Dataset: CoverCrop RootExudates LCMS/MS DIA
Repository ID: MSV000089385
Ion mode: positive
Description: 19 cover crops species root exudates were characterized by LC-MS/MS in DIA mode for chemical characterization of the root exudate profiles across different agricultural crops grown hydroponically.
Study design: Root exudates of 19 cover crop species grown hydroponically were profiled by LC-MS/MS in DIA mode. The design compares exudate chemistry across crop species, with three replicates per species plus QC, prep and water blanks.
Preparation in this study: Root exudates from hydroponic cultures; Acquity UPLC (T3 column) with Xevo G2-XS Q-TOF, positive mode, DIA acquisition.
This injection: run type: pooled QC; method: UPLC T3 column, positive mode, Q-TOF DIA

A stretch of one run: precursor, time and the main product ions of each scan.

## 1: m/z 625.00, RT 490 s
33-100%	411.199
8-33%	84.960 201.046 258.281 279.094 333.205 412.204
0-8%	81.071 91.054 95.085 97.970 98.962 100.076 100.958 105.070 121.101 124.088 177.129 205.121 207.067 229.142 265.109 265.143 277.177 280.097 291.191 299.204 301.078 319.224 321.241 335.219 337.167 337.235 351.215 401.173 409.186

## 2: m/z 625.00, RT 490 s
33-100%	411.199
8-33%	84.960 201.046 258.280 279.093 301.078 333.205 335.219 412.201
0-8%	81.070 91.054 95.086 97.969 98.962 100.076 121.101 124.086 133.103 135.117 191.108 205.126 207.065 229.140 265.107 265.143 277.178 280.097 291.193 299.200 319.223 321.243 351.212 367.188 409.183 413.205 423.200

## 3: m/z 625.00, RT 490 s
33-100%	84.960 411.199
8-33%	201.047 258.279 279.094 301.076 333.203 335.220 367.190 412.203
0-8%	91.054 95.087 97.969 98.962 100.076 105.069 107.088 121.101 124.087 149.025 191.105 207.065 207.101 209.081 229.142 265.107 265.141 280.098 291.194 299.202 319.225 321.239 337.237 409.185 413.206 423.201

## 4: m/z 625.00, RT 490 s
33-100%	84.960 411.199
8-33%	98.963 100.076 201.047 258.280 279.094 301.077 333.205 335.219 367.189 412.203
0-8%	81.071 91.055 95.087 97.969 105.070 109.102 119.087 121.103 124.087 191.108 207.066 221.117 229.142 236.144 265.108 280.100 291.194 319.226 321.240 337.236 351.216 368.193 409.185 423.203

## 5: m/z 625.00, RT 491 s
33-100%	84.960 201.046 279.094 367.188 411.199
8-33%	98.962 100.076 301.076 333.203 335.218 368.192 412.203
0-8%	81.070 91.055 93.072 95.086 97.968 100.958 105.071 109.102 124.088 163.111 221.116 229.142 258.281 265.106 267.175 277.177 280.097 291.195 299.201 319.225 321.241 337.234 351.216 409.184

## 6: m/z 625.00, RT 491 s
33-100%	84.960 201.046 279.094 367.188 411.198
8-33%	91.054 97.969 98.963 100.076 267.176 291.195 301.075 319.225 321.241 333.205 335.220 368.192 412.201
0-8%	93.070 95.086 107.086 109.101 121.102 124.087 163.113 191.108 207.066 229.141 265.107 277.178 280.098 295.172 299.201 337.235 351.210 409.177

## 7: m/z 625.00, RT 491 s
33-100%	84.960 367.189 411.200
8-33%	58.066 69.994 81.071 91.055 97.970 98.962 100.077 201.047 279.094 301.077 333.204 335.222 368.194 412.205
0-8%	55.935 58.029 67.055 77.039 79.054 93.070 95.086 96.962 100.957 105.071 124.087 124.966 229.139 265.110 267.175 291.194 295.170 319.226 337.234

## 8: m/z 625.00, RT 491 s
33-100%	84.960 201.047 279.094 367.188 411.199
8-33%	91.055 98.962 100.076 124.087 267.175 280.097 291.192 301.076 333.204 335.220 337.237 368.192 401.173 409.184 412.202
0-8%	93.072 96.962 97.969 100.958 105.070 202.051 221.119 229.141 265.108 277.177 295.170 299.202 319.225 321.240 351.214 413.074

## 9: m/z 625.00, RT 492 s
33-100%	84.960 201.047 279.094 367.188 411.199
8-33%	91.055 97.969 98.962 100.077 107.086 124.086 229.142 265.109 267.176 280.097 291.194 301.076 319.227 321.241 333.204 335.219 337.235 351.213 368.192 401.172 409.186 412.204 413.075
0-8%	93.069 95.085 105.070 109.102 140.070 295.170 334.209 402.177

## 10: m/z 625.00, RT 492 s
33-100%	84.960 201.047 279.094 333.205 367.189 401.173 411.200
8-33%	91.055 95.086 97.969 98.960 100.076 119.086 124.087 212.238 229.140 265.110 267.175 277.178 280.098 291.193 301.075 304.301 319.225 321.241 335.219 337.236 351.214 355.073 368.191 402.177 409.186 412.204 413.073 423.202
0-8%	124.967

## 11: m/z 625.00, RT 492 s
33-100%	84.960 91.055 201.047 279.093 304.300 333.204 335.219 367.188 401.172 411.199
8-33%	93.070 95.087 97.969 98.963 100.076 105.070 121.103 124.087 212.238 251.129 267.179 291.192 301.076 305.304 319.224 321.238 337.236 349.203 351.213 368.194 402.176 409.184 412.202 413.074 423.201
0-8%	107.086

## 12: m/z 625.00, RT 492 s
33-100%	84.960 91.055 201.047 212.238 279.093 304.300 333.204 335.219 337.235 401.171 411.199
8-33%	95.086 97.969 98.963 100.077 105.070 124.087 229.141 267.176 277.179 280.097 291.194 301.076 305.305 319.226 321.240 323.162 367.189 402.175 409.184 412.202 413.074 423.198
0-8%	81.071 100.958 121.102

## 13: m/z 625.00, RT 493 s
33-100%	84.960 91.054 201.047 212.238 279.094 304.300 333.205 401.172 411.199
8-33%	97.969 98.962 100.076 124.088 277.179 280.100 291.194 301.076 305.303 319.225 321.242 335.219 337.236 367.187 402.178 412.205 413.074
0-8%	77.041 95.086 100.958 107.085 119.086 209.153 213.242 229.141 323.162 409.179

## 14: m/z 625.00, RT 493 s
33-100%	84.960 91.054 201.047 212.238 279.094 304.300 401.172 411.199
8-33%	97.969 98.962 100.076 291.194 301.076 305.304 319.223 321.240 323.162 333.204 335.221 337.235 402.174 412.204 413.074
0-8%	77.040 100.959 105.072 107.086 124.087 213.242 229.140 277.180 280.098 334.209 351.215 409.184 467.268

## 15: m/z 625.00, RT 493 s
33-100%	84.960 91.055 201.047 212.238 279.095 304.301 333.205 401.173 411.200
8-33%	98.962 100.076 301.078 305.304 319.225 321.240 323.163 335.219 337.235 412.203 467.275
0-8%	95.086 97.969 100.956 105.070 107.086 119.087 124.087 213.241 229.141 277.178 280.096 291.195 351.214 354.188 402.176 437.198

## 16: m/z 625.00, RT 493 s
33-100%	84.960 91.055 201.046 212.237 279.094 304.300 333.204 401.173 411.199
8-33%	97.970 98.962 100.076 124.087 280.097 291.195 301.075 305.305 319.224 321.241 323.163 335.219 337.234 354.188 402.176 412.203 467.273
0-8%	93.070 95.085 96.962 105.070 107.085 119.087 121.101 349.200 351.213 437.193

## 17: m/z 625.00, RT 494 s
33-100%	84.960 91.054 201.046 279.094 304.300 333.204 411.200
8-33%	97.968 98.962 100.076 124.087 212.238 291.193 301.076 305.306 319.225 321.239 335.219 337.173 337.236 354.191 401.174 412.203 437.195 467.271
0-8%	79.056 95.086 96.962 100.957 105.070 119.086 229.141 280.094 334.208 339.176 351.216

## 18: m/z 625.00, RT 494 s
33-100%	84.960 201.047 279.094 333.204 411.199
8-33%	91.054 98.962 100.076 212.239 291.192 301.077 304.300 319.227 321.241 335.218 337.179 337.234 339.178 401.173 412.202 437.195 467.273
0-8%	77.039 93.071 95.086 97.969 105.071 119.087 124.087 229.140 280.098 305.303 334.207 337.104 349.198 354.187

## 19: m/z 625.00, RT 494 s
33-100%	84.960 201.047 279.094 333.203 411.198
8-33%	91.054 97.970 98.961 100.076 124.088 291.193 301.074 304.300 321.240 335.219 337.106 337.178 337.235 339.181 351.214 401.174 412.202 437.192
0-8%	77.038 95.086 107.087 119.086 212.237 229.140 280.097 319.224 334.206 349.196 354.192 402.175 467.265

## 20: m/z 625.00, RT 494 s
33-100%	84.960 201.047 279.094 333.204 337.105 411.200
8-33%	91.054 98.962 100.076 124.087 301.077 319.226 321.241 335.218 337.176 337.237 338.109 339.180 401.173 412.205 437.195 467.273
0-8%	77.039 81.070 93.071 95.086 97.968 105.070 107.086 119.086 229.141 280.099 291.196 304.301 351.212 402.177

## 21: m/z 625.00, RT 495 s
33-100%	84.960 201.047 279.094 337.105 411.200
8-33%	91.055 98.962 100.075 124.088 291.194 301.077 321.241 333.205 335.220 337.181 338.109 339.178 401.172 412.202
0-8%	77.040 93.069 95.085 97.969 105.033 105.071 115.055 119.087 149.060 229.140 280.096 319.225 334.208 337.237 349.199 351.217 437.194

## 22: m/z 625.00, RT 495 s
33-100%	84.960 337.105 411.198
8-33%	100.077 201.047 279.094 301.076 333.204 335.219 337.177 338.109 339.179 401.172 412.202
0-8%	77.039 91.054 97.970 98.962 100.957 105.033 105.070 119.086 121.100 124.087 149.059 207.066 229.142 280.097 291.194 319.224 321.241 334.207 337.238 349.195 351.217 437.195

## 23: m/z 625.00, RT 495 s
33-100%	337.105 411.200
8-33%	84.960 105.035 201.047 279.094 333.203 338.108 339.179
0-8%	77.039 91.055 95.085 97.970 98.962 100.076 100.958 107.086 119.086 124.087 149.062 163.114 229.142 280.099 291.196 301.076 319.225 321.133 321.241 335.220 337.179 337.241 351.214 401.171 412.203 413.076 413.285

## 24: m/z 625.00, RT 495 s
33-100%	337.105
8-33%	84.960 201.047 279.094 333.203 338.109 411.200
0-8%	77.039 79.055 91.055 95.086 97.970 98.963 100.076 105.034 105.070 107.086 109.102 119.085 124.087 149.060 160.990 229.142 277.183 280.097 291.192 301.076 319.224 321.131 321.242 335.219 339.179 351.216 401.175 412.201 413.286

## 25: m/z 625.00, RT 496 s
33-100%	337.105
8-33%	84.960 105.034 201.047 279.094 333.205 338.108 411.200
0-8%	77.039 91.054 95.086 97.969 98.962 100.075 105.069 107.087 109.103 121.101 124.087 149.061 163.112 229.142 280.097 291.195 301.076 319.225 321.132 321.241 335.217 337.238 339.178 401.174 412.201 413.285

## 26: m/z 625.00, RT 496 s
33-100%	337.105 411.200
8-33%	84.960 105.034 201.047 279.094 333.205 338.109 413.289
0-8%	77.039 81.069 91.054 95.086 97.969 98.961 100.077 100.958 105.070 107.085 119.086 124.088 149.060 163.112 229.141 280.095 291.190 301.077 319.224 321.240 335.164 335.220 337.237 339.115 339.179 401.175 412.204

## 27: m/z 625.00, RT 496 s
33-100%	84.960 337.104 411.199
8-33%	100.076 201.047 279.093 333.204 335.220 337.236 338.109 401.172 413.289
0-8%	77.039 91.055 93.071 95.086 97.968 98.962 100.958 105.034 105.070 107.086 124.087 149.058 202.051 207.068 229.141 280.098 291.194 301.076 319.224 321.130 321.239 335.162 339.178 412.199

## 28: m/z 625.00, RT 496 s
33-100%	84.960 201.047 279.093 337.105 411.199
8-33%	91.054 97.969 98.962 100.076 280.098 301.076 319.226 321.240 333.204 335.162 335.219 337.235 338.109 401.172 412.204 413.290
0-8%	77.039 79.056 81.070 93.070 95.086 100.958 105.034 107.086 124.087 197.095 211.107 225.090 229.142 291.195 402.180

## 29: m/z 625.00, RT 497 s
33-100%	84.960 201.046 279.094 337.105 337.236 401.172 411.200
8-33%	77.039 91.055 93.068 95.086 97.968 98.962 100.077 105.070 107.086 121.102 124.087 197.098 208.171 225.089 229.143 280.098 291.192 301.076 319.224 321.239 333.204 335.163 335.220 338.109 339.179 351.218 402.176 412.200 413.288

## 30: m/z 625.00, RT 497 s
33-100%	84.960 201.047 279.094 337.106 337.235 401.173 411.199
8-33%	81.071 91.054 95.086 97.970 98.962 100.076 100.957 105.072 107.086 119.087 124.089 197.097 202.053 225.090 229.143 280.100 291.196 301.076 319.225 321.240 333.203 335.163 335.219 338.108 338.237 339.178 402.174 412.204 413.286

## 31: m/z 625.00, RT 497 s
33-100%	84.960 201.047 279.094 335.163 335.218 337.236 401.173 411.200
8-33%	77.039 79.055 81.070 91.054 93.071 95.088 97.969 98.961 100.076 107.085 119.086 124.087 197.097 202.053 207.068 225.092 229.142 280.096 291.194 301.076 319.225 321.241 333.204 337.106 339.179 351.216 402.176 412.201

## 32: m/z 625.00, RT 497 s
33-100%	84.960 201.047 279.093 337.235 401.172 411.201
8-33%	81.070 91.055 93.071 95.085 97.969 98.962 100.076 100.958 105.071 107.085 119.087 121.100 124.086 197.096 225.090 229.144 280.098 291.195 301.076 319.225 321.241 333.203 335.163 335.218 337.106 339.179 402.174 497.240
0-8%	96.962 338.238

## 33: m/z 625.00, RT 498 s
33-100%	84.960 201.047 279.093 335.220 337.235 401.173 411.200
8-33%	79.054 81.070 91.054 93.070 95.086 97.969 98.962 100.077 100.958 105.071 107.087 109.102 124.087 211.111 229.141 280.097 291.193 301.077 319.224 321.240 333.203 335.161 339.180 402.181 497.237
0-8%	119.086 197.094 225.092 351.215

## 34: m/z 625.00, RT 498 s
33-100%	84.960 201.047 279.094 411.199
8-33%	77.040 91.055 93.071 95.085 97.968 98.963 100.077 100.958 107.088 115.056 119.085 124.087 211.110 229.142 277.177 280.099 301.077 319.224 321.241 333.203 335.161 335.220 337.237 339.179 401.173 485.253 497.237
0-8%	121.100 291.194 295.206 336.223 351.215

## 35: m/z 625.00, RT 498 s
33-100%	84.960 201.047 279.094 335.218 411.200
8-33%	79.055 81.071 91.054 93.070 95.086 97.969 98.962 100.076 107.087 124.087 229.143 280.100 291.194 295.207 301.076 315.159 319.225 321.239 333.202 335.162 337.238 339.179 351.214 401.172 412.202 485.250 497.239
0-8%	96.961 109.102 210.087 336.221

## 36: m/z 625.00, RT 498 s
33-100%	84.960 201.047 279.094 411.199
8-33%	91.054 95.086 97.970 98.962 100.076 105.071 109.102 124.088 210.086 229.142 280.098 291.195 295.207 301.075 315.158 319.225 321.241 333.204 335.219 337.237 339.176 401.174 485.249 497.238
0-8%	77.039 81.070 100.958 107.086 121.101 124.966 221.117 412.203

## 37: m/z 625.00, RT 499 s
33-100%	84.960 201.047 279.094 411.200
8-33%	91.055 95.085 97.970 98.962 100.076 100.957 105.071 109.102 124.087 210.087 229.141 277.179 280.099 291.195 295.208 301.076 315.156 319.225 321.241 333.204 335.219 337.236 339.177 485.252 497.237
0-8%	107.088 121.102 131.087 221.117 337.181 349.200 412.204

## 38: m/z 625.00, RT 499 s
33-100%	84.960 201.047 279.094 335.220 411.199
8-33%	81.072 91.054 93.071 95.086 97.968 98.962 100.076 107.086 109.102 119.087 124.088 202.053 210.086 221.117 223.104 229.140 263.163 280.097 291.196 295.209 301.077 315.156 319.224 321.240 333.204 337.235 339.176 351.208 412.204 485.252 497.237

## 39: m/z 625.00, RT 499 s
33-100%	84.960 201.047 279.094 335.220 411.198
8-33%	81.069 91.056 93.069 95.086 97.969 98.962 100.076 100.958 105.071 107.085 115.055 119.086 121.102 124.088 131.086 202.052 207.068 210.087 211.109 229.142 249.184 280.098 291.194 301.077 315.158 319.226 321.241 333.204 337.235 339.178 497.239

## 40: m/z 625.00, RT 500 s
33-100%	84.960 201.047 279.093 335.219 411.198
8-33%	91.055 93.071 95.087 97.968 98.962 100.076 105.068 107.085 124.087 131.082 221.118 233.117 280.098 291.192 301.075 315.157 319.225 321.239 333.204 337.234 497.238
0-8%	79.055 81.070 119.086 121.100 133.100 210.086 211.112 229.137 263.166 273.145
